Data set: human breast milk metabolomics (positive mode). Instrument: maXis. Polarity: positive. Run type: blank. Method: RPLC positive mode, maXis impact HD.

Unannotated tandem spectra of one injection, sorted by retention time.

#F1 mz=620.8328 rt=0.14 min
mz,intensity
289.943,8
290.929,8
309.953,6
331.953,16
351.959,6
353.957,7
373.962,6
393.971,20
413.977,25
415.973,20
455.987,17
457.983,9
475.995,30
477.988,37
478.985,6
540.006,100
541.009,9
558.016,30

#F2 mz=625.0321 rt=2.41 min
mz,intensity
289.942,2
331.955,2
393.971,7
413.977,3
455.987,4
475.991,5
477.988,7
540.006,15
541.009,4
558.016,6
622.028,100
623.030,35

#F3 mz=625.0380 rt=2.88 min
mz,intensity
289.943,2
331.953,3
351.958,4
393.971,7
413.976,4
415.973,2
455.986,2
475.994,4
477.988,6
540.005,14
541.008,5
558.015,6
622.029,100
623.031,32

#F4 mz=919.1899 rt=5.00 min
mz,intensity
108.046,55
120.085,78
129.101,77
136.074,59
142.128,54
147.075,53
152.109,59
169.133,76
183.148,100
198.172,53
211.144,74
226.121,98
287.143,53
354.180,54
499.780,53
648.461,58
793.437,58
806.964,56

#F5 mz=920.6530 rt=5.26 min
mz,intensity
120.079,39
136.076,64
169.133,38
183.149,46
187.107,42
209.089,54
211.142,52
217.135,45
226.119,100
226.154,57
227.124,41
268.161,59
312.162,46
328.185,46
339.203,55
578.287,71
578.320,40
629.317,51

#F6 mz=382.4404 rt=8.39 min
mz,intensity
107.961,9
111.040,8
114.957,8
119.084,8
128.107,9
181.079,8
186.213,8
214.254,9
215.256,12
240.192,8
242.279,9
259.138,10
260.137,10
291.110,10
326.908,9
339.205,19
346.278,10
382.437,100

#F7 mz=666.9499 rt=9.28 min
mz,intensity
87.044,100
133.091,28
145.089,27
179.787,33
229.149,25
254.119,26
262.171,27
271.110,26
309.083,28
349.281,27
365.114,36
417.244,31
429.809,28
451.721,25
475.290,28
603.406,25
646.414,25
649.397,26

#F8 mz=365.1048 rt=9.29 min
mz,intensity
133.101,9
139.163,10
163.054,10
168.039,10
182.967,9
184.892,9
195.078,9
199.054,11
236.886,11
266.196,9
300.232,11
307.154,10
310.164,9
323.231,9
327.235,10
347.089,10
363.173,9
365.105,100

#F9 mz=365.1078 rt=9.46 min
mz,intensity
122.114,8
135.113,7
158.964,8
172.099,7
177.161,7
179.061,7
184.890,16
185.047,7
209.084,8
224.203,7
226.955,7
233.108,8
269.914,8
305.086,11
307.131,12
313.173,7
363.173,8
365.107,100

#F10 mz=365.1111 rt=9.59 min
mz,intensity
105.034,8
121.105,6
131.929,6
136.075,7
139.076,7
149.024,8
151.122,10
184.890,29
185.049,9
199.099,6
209.052,8
223.111,6
244.124,6
253.882,7
294.086,7
347.097,13
363.161,8
365.110,100

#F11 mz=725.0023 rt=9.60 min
mz,intensity
87.047,100
117.090,49
157.125,46
160.141,33
164.925,30
175.139,46
203.131,41
204.131,55
261.169,48
284.810,40
329.073,31
365.112,41
417.253,67
457.322,35
475.281,34
533.331,38
591.379,33
704.979,47

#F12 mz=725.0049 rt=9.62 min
mz,intensity
87.045,100
99.084,34
115.077,36
145.088,36
203.131,87
226.959,44
233.180,45
261.174,67
337.280,59
341.212,48
359.208,37
369.798,41
417.255,35
424.771,50
533.343,59
534.351,43
704.474,39
707.459,43

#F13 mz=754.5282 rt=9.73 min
mz,intensity
87.046,100
117.094,24
124.999,23
145.089,30
183.070,20
203.133,77
204.138,21
216.927,27
226.960,23
249.047,21
254.100,22
284.821,28
292.259,26
292.970,20
365.109,22
369.247,22
516.332,23
721.004,20

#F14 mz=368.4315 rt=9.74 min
mz,intensity
90.980,6
97.100,6
125.137,5
132.995,6
135.115,6
167.110,6
175.000,6
182.003,6
184.889,19
191.170,7
202.910,6
257.236,6
268.268,6
282.280,7
293.249,7
324.332,8
328.212,7
368.431,100

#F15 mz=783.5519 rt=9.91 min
mz,intensity
87.046,88
117.091,34
145.090,25
175.136,32
178.123,22
203.132,100
233.177,24
255.164,32
261.172,42
308.876,28
365.117,36
371.243,22
399.249,28
417.262,29
511.771,22
763.026,30
765.505,29
780.536,22

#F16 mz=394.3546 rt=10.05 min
mz,intensity
94.064,1
106.066,1
108.077,1
133.091,1
134.099,26
135.102,2
148.120,1
149.027,1
158.970,1
226.955,1
251.173,1
252.178,1
282.227,1
322.260,4
323.268,2
324.268,1
337.278,1
394.355,100

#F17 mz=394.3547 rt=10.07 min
mz,intensity
90.980,3
107.970,5
118.958,3
133.101,3
134.100,22
135.105,4
137.135,4
148.011,3
148.113,3
155.086,3
172.099,3
226.956,3
252.132,3
269.315,3
322.268,5
323.265,6
391.409,3
394.354,100

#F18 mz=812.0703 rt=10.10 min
mz,intensity
87.047,100
115.077,15
117.094,29
157.122,18
200.123,19
203.133,30
216.926,17
226.955,28
229.149,19
233.184,22
258.166,24
349.273,19
399.246,16
417.251,16
515.333,14
591.392,32
705.441,19
765.516,15

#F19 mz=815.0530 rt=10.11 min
mz,intensity
87.047,26
145.088,20
175.959,13
203.130,55
216.932,18
233.182,15
235.049,12
341.197,16
417.246,12
427.320,14
457.285,13
475.299,14
591.369,27
632.412,16
762.534,13
765.501,17
766.510,13
815.055,100

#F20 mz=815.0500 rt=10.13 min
mz,intensity
87.048,40
117.096,18
184.893,17
200.123,31
203.130,25
214.037,17
221.115,20
226.959,17
243.953,18
254.109,18
301.170,20
339.198,20
445.030,23
592.397,24
765.512,21
791.532,27
807.277,17
815.058,100

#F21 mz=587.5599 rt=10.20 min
mz,intensity
87.042,4
90.982,5
173.079,5
177.177,5
184.894,5
186.128,5
213.021,5
213.117,4
243.943,5
248.099,5
254.156,5
350.240,5
365.111,6
385.276,5
389.712,5
584.434,6
584.905,5
587.560,100

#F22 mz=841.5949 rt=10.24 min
mz,intensity
87.046,65
117.092,28
200.125,33
203.131,100
204.133,31
204.151,29
226.956,49
233.182,44
255.169,27
258.167,38
261.176,28
291.217,25
313.199,25
400.242,27
475.300,34
708.450,28
765.510,58
820.571,32

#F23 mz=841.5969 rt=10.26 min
mz,intensity
87.046,51
107.846,19
115.077,19
117.090,28
145.088,47
200.122,27
203.133,100
216.930,19
233.181,24
261.176,36
287.183,18
341.195,25
415.236,20
417.262,25
418.254,18
475.294,42
765.530,19
820.565,22

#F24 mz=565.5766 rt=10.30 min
mz,intensity
90.978,21
109.107,15
158.967,42
163.000,20
184.897,21
226.952,51
269.916,16
282.285,100
300.321,17
309.336,37
309.905,15
310.317,70
311.319,27
313.200,15
327.343,18
469.405,15
563.368,15
565.583,16

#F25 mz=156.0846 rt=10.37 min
mz,intensity
103.059,12
105.055,8
115.056,7
127.055,8
128.069,16
129.072,8
132.978,8
141.064,8
143.079,11
154.073,14
156.084,100

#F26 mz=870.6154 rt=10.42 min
mz,intensity
87.047,100
99.081,37
115.079,47
117.093,81
175.138,37
200.126,91
203.133,32
226.955,48
261.173,61
319.223,44
341.199,48
417.252,40
475.294,44
533.332,52
591.380,46
707.466,36
708.483,35
823.581,39

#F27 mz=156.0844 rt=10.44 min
mz,intensity
80.050,5
101.045,7
104.057,5
114.041,6
115.056,7
128.063,11
129.073,7
130.073,5
135.956,4
145.064,5
154.066,6
154.147,6
156.084,100

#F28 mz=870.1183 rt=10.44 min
mz,intensity
87.046,88
88.050,27
117.095,44
145.090,39
159.141,35
197.117,25
203.039,29
203.131,100
255.175,25
261.177,78
319.217,36
341.203,53
377.257,24
417.251,46
533.341,43
783.203,27
823.565,26
867.585,38

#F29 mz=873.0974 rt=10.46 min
mz,intensity
87.045,12
88.049,8
89.053,11
145.092,10
200.126,8
203.131,25
226.958,14
255.164,10
261.182,12
399.237,9
417.254,14
418.251,10
473.279,8
475.314,11
533.379,8
766.531,8
869.587,9
873.096,100

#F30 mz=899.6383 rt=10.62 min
mz,intensity
87.047,79
115.077,36
117.094,33
145.091,25
175.136,39
186.131,24
203.133,100
224.168,23
229.147,30
233.181,21
261.177,32
287.192,41
319.219,25
362.932,23
399.250,39
475.294,27
591.378,23
707.465,23
